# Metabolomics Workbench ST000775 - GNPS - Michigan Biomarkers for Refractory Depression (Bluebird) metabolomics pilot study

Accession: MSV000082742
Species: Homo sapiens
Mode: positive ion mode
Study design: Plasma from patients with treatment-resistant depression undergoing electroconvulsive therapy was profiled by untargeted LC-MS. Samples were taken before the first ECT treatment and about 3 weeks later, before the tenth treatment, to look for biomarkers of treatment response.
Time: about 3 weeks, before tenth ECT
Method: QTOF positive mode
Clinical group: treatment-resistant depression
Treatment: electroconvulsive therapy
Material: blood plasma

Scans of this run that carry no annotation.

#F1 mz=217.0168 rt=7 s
Strong (10-100%) | 98.9712, 157.0128, 158.0046
Weak (0-10%) | 54.9846, 59.0593, 71.9501, 97.9876, 111.0398, 155.0662, 173.0691, 176.0124

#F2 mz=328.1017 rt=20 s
Strong (10-100%) | 152.0631, 311.2079
Weak (0-10%) | 75.0251, 110.0540, 133.0818, 159.0201, 286.2032, 293.1221, 293.1949, 310.0689, 311.1583

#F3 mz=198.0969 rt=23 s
Strong (10-100%) | 85.0336, 96.9213, 98.9195, 112.8947, 114.8925, 136.9358, 137.9439, 156.8815, 181.0679
Weak (0-10%) | 55.9968, 180.0731

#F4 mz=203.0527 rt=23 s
Strong (10-100%) | 120.9660, 203.0528
Weak (0-10%) | 96.9236, 104.9934

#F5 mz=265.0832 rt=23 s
Strong (10-100%) | 112.8953, 114.8932, 152.0623, 165.0691, 166.9521, 167.0850, 265.0842
Weak (0-10%) | 116.8922, 166.0753

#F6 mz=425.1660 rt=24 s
Strong (10-100%) | 96.9215, 112.8958, 202.9685, 260.9274, 268.8302, 283.0705, 284.9707, 292.8739, 327.0662, 350.9846, 365.0695, 407.1631, 425.1622
Weak (0-10%) | 104.9957, 114.8927, 120.9648, 136.9383, 186.8333, 207.0883, 207.0966, 244.7931, 276.9024, 284.8019, 326.7765, 327.0451, 379.1525

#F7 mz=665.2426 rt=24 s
Strong (10-100%) | 112.8958, 114.8946, 136.9418, 218.9473, 220.9388, 292.8739, 293.8699, 294.8768, 298.0990, 299.0416, 305.0431, 315.0954, 316.9225, 318.9176, 319.0140, 321.0132, 333.1091, 464.7822, 468.7834, 485.0314, 506.9544, 529.2079, 566.9278, 605.2118, 605.2488, 629.2291, 647.2318, 665.2515

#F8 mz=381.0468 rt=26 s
Strong (10-100%) | 283.0704, 299.0451, 381.0427
Weak (0-10%) | 222.9882, 283.0276

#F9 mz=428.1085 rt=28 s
Strong (10-100%) | 278.0088, 368.0046
Weak (0-10%) | 164.9623, 165.9831, 177.1002, 214.0368, 231.9867, 234.0052, 286.0466, 297.1308, 368.0494, 368.9977, 386.1360, 386.1557, 391.9808, 392.0000, 411.3018

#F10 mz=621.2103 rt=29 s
Strong (10-100%) | 283.0497, 425.1381, 441.0461, 523.0422, 539.0020, 621.2103
Weak (0-10%) | 136.9426, 160.8992, 281.0300, 285.0524, 353.0180, 381.0529, 414.9681, 425.0652, 426.1451, 427.1270, 427.1537, 438.9973, 440.9700, 440.9984, 441.0231, 456.9744, 479.0523, 523.1194, 539.0374, 561.0548, 577.2394, 603.2886

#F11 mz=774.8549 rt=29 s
Strong (10-100%) | 234.9183, 281.0512, 283.0487, 285.0471, 316.9259, 319.0016, 369.1441, 388.1718, 396.8958, 425.1244, 426.1337, 431.0921, 512.9695, 529.1357, 531.1033, 578.8376, 578.9182, 610.8413, 611.1343, 636.9117, 671.9057, 676.9324, 714.8690, 715.2538, 731.1429, 739.1135
Weak (0-10%) | 176.8820, 425.1452

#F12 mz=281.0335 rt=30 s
Strong (10-100%) | 281.0327
Weak (0-10%) | 59.0623, 98.9746, 100.9763, 112.8945, 116.8903, 119.0401, 136.9843, 138.9716, 138.9828, 159.1143, 161.0014, 161.0419, 172.0403, 202.0438, 207.0168, 207.0270, 221.0576, 245.1496, 263.2025

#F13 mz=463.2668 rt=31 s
Strong (10-100%) | 283.0497, 343.0623, 463.2653
Weak (0-10%) | 267.0751, 269.0759, 361.0786, 365.0540, 381.0301, 403.0735

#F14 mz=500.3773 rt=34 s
Strong (10-100%) | 175.1331, 483.3515, 500.3758
Weak (0-10%) | 59.0506, 117.0907, 233.1746, 291.2157, 349.2539, 425.1421, 447.3572

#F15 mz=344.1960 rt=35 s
Strong (10-100%) | 59.0629, 201.0562, 286.1451, 327.0778, 344.2003
Weak (0-10%) | 98.9850, 115.0555, 135.0435, 143.0485, 152.0655, 215.0343, 251.0358, 284.0568, 285.1965, 327.0114, 327.2212

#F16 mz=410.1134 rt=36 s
Strong (10-100%) | 149.0227, 357.2792, 410.1152
Weak (0-10%) | 107.0850, 109.1129, 115.0759, 125.1026, 133.0963, 143.0802, 149.0349, 167.0263, 175.1488, 189.1674, 215.1730, 241.1557, 245.0969, 248.1100, 252.0996, 252.1119, 259.1761, 279.1536, 290.1352, 350.2367, 356.1461, 357.3136, 375.2787, 393.2295, 398.2459

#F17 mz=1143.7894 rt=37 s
Strong (10-100%) | 376.2609, 393.2872, 751.5128, 768.5378, 1143.7875

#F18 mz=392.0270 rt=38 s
Strong (10-100%) | 149.0168, 225.0587, 270.0492, 287.0671, 288.0567, 331.0481, 332.0494, 357.2706, 374.2439, 375.2092, 375.2383, 375.2503, 376.2646
Weak (0-10%) | 150.0311, 163.0690, 168.0134, 181.0705, 196.0215, 208.0453, 226.0677, 252.0336, 269.0542

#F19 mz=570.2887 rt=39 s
Strong (10-100%) | 116.9685, 195.0365, 570.2855

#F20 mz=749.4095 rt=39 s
Strong (10-100%) | 372.1594, 373.1630, 374.1565
Weak (0-10%) | 749.4168

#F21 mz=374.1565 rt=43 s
Strong (10-100%) | 148.0507, 176.0824, 374.1568
Weak (0-10%) | 148.0876, 177.0847, 178.0884, 287.1476

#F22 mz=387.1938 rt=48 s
Strong (10-100%) | 175.0163, 314.1227, 331.1307, 370.1843, 387.1955
Weak (0-10%) | 83.0505, 227.0491, 231.0775, 275.0677, 313.1233, 327.0851

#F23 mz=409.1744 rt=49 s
Strong (10-100%) | 308.1971, 374.2421, 392.2544, 409.1736
Weak (0-10%) | 57.0724, 207.1097, 224.1419, 356.2958

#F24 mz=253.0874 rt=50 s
Strong (10-100%) | 59.0630, 116.9681, 195.0369
Weak (0-10%) | 134.9792, 253.0907

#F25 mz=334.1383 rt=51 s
Strong (10-100%) | 93.0721, 111.1191, 148.8882, 156.1312, 177.0905, 232.9166, 232.9784, 232.9963, 242.2545, 293.0007, 299.1946, 317.1149, 317.1991
Weak (0-10%) | 100.1128

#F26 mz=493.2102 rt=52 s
Strong (10-100%) | 175.0178, 313.1185, 331.1307, 374.2456, 377.0999, 395.1039, 420.2299, 433.1624, 439.3282, 451.1672, 493.2147
Weak (0-10%) | 195.0345, 238.9947, 331.1151, 339.0334, 374.9571, 387.1853, 387.1998, 392.2684, 395.1224, 430.8486, 433.1278, 433.1412, 451.1913, 476.3129

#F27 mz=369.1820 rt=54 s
Strong (10-100%) | 83.0509, 257.0598, 313.1211, 369.1835
Weak (0-10%) | 55.0545, 59.0635, 175.0141, 227.0485, 279.0033, 309.1807, 351.2579

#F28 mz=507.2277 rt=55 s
Strong (10-100%) | 195.0366, 331.1290, 339.2542, 365.1407, 387.1945, 395.1003, 433.1558, 443.9139, 451.1624, 451.1851
Weak (0-10%) | 175.0157, 195.0504, 321.0382, 345.2361, 364.9813, 371.0241, 377.0950, 384.9653, 386.9100, 387.0477, 401.9671, 426.3448, 444.9311, 446.9279, 447.1218, 451.2041, 472.3203

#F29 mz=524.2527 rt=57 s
Strong (10-100%) | 331.1299, 395.1021, 451.1649, 524.2539
Weak (0-10%) | 377.0899, 387.1961, 433.1550, 507.2297

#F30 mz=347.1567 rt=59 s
Strong (10-100%) | 91.0556, 181.1097, 195.0468, 198.1289, 303.0367, 347.1595
Weak (0-10%) | 59.0646, 65.0427, 115.9787, 139.0043, 173.9986, 197.0466, 199.0297, 220.9672, 237.0936, 245.0124, 287.2230, 330.0822

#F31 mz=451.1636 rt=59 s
Strong (10-100%) | 331.1297, 377.0959, 387.1876, 395.1003, 433.1494, 451.1634
Weak (0-10%) | 59.0620, 83.0491, 100.1140, 117.0138, 147.0224, 165.0279, 175.0155, 181.0271, 244.9978, 275.0639, 275.0771, 313.1186, 321.0308, 339.0293, 339.0500, 390.9720, 434.1581, 442.8100

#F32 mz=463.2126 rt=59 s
Strong (10-100%) | 59.0631, 376.2541, 463.2076
Weak (0-10%) | 88.0755, 342.0178, 365.1392, 381.1086, 403.0568, 403.1404, 433.1965

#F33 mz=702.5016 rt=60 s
Strong (10-100%) | 163.0758, 343.1486, 360.1798, 702.5034
Weak (0-10%) | 87.0437, 117.0902, 133.0819, 195.0371, 196.0360, 261.1682, 343.1674, 516.7661, 640.2216, 685.4585, 685.4855

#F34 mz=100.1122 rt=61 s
Strong (10-100%) | 55.0574, 83.0876, 100.1145
Weak (0-10%) | 53.0418

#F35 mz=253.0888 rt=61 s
Strong (10-100%) | 59.0628, 116.9684, 195.0355
Weak (0-10%) | 88.9381, 114.9509, 134.9785, 152.9904, 253.0881

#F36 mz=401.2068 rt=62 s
Strong (10-100%) | 59.0627, 401.2051
Weak (0-10%) | 289.0677, 296.9482, 338.9912, 341.1015, 366.3028

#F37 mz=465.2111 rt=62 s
Strong (10-100%) | 59.0622, 349.1019, 401.3538, 404.9725, 405.0364, 447.3391, 465.2113
Weak (0-10%) | 195.0299, 195.0393, 245.1690, 270.9594, 322.9908, 361.1230, 411.3179, 411.3365, 421.0204, 448.1964

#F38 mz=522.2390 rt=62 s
Strong (10-100%) | 393.0849, 449.1476, 505.2175
Weak (0-10%) | 105.0711, 260.9935, 337.0219, 337.0364, 466.1696, 479.2188, 505.2487

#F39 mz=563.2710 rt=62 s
Strong (10-100%) | 59.0626, 563.2770
Weak (0-10%) | 503.0001, 503.2992, 505.2325, 545.2075

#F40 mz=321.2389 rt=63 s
Strong (10-100%) | 200.9720, 321.2383
Weak (0-10%) | 157.0284, 217.1863, 218.9840, 238.9925, 260.9586, 303.2269

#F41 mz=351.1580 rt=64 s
Strong (10-100%) | 193.0639, 233.0603, 259.0774, 277.0887, 277.1103
Weak (0-10%) | 101.1151, 133.0314, 149.0209, 165.0714, 202.0868, 231.0684, 231.0866, 319.2333

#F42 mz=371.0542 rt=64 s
Strong (10-100%) | 59.0638, 116.9707, 129.0588, 195.0348, 195.0462, 231.1006, 268.2690, 315.1234, 315.1490, 329.0059
Weak (0-10%) | 175.0088, 335.2914

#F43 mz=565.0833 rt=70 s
Strong (10-100%) | 195.0353, 311.0048, 371.0528, 506.2460
Weak (0-10%) | 116.9676, 353.0422

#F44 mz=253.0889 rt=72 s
Strong (10-100%) | 59.0630, 116.9681, 195.0358
Weak (0-10%) | 134.9786, 253.0886

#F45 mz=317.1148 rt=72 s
Strong (10-100%) | 196.9316, 256.9671, 264.2390, 282.2499, 317.1140
Weak (0-10%) | 98.9760, 109.1009, 124.1229, 154.9360, 155.1082, 235.0021, 256.9957, 274.9742, 283.1081, 300.2678

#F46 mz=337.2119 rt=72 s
Strong (10-100%) | 59.0626, 279.0889, 337.2116
Weak (0-10%) | 216.9487, 216.9709, 277.0327, 279.1074

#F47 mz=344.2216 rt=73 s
Strong (10-100%) | 135.0452, 327.0794, 344.2251
Weak (0-10%) | 59.0604, 152.0636, 153.0701, 174.9944, 215.0232, 233.0393, 303.1376, 327.1898, 327.2047, 327.2680

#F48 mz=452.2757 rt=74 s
Strong (10-100%) | 311.2560, 434.2693, 452.2806
Weak (0-10%) | 239.1519, 280.2620, 391.2346, 399.3398, 435.3677

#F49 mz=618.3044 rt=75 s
Strong (10-100%) | 558.2896, 618.3020
Weak (0-10%) | 86.0977, 104.1081, 162.9448, 282.0354, 319.1960, 424.3401, 439.1988, 443.1819, 455.1873, 499.2129, 500.1436, 502.2571, 519.2416, 558.1760, 558.3342, 559.1746, 559.2422, 560.2773, 582.2905

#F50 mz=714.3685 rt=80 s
Strong (10-100%) | 184.0728, 520.3397, 714.3619
Weak (0-10%) | 502.3288

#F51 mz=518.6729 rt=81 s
Strong (10-100%) | 104.1101, 125.0014, 184.0747, 455.1854, 494.3517, 494.3690, 500.3173, 516.3031, 516.3351
Weak (0-10%) | 86.0975, 483.2438, 516.6992
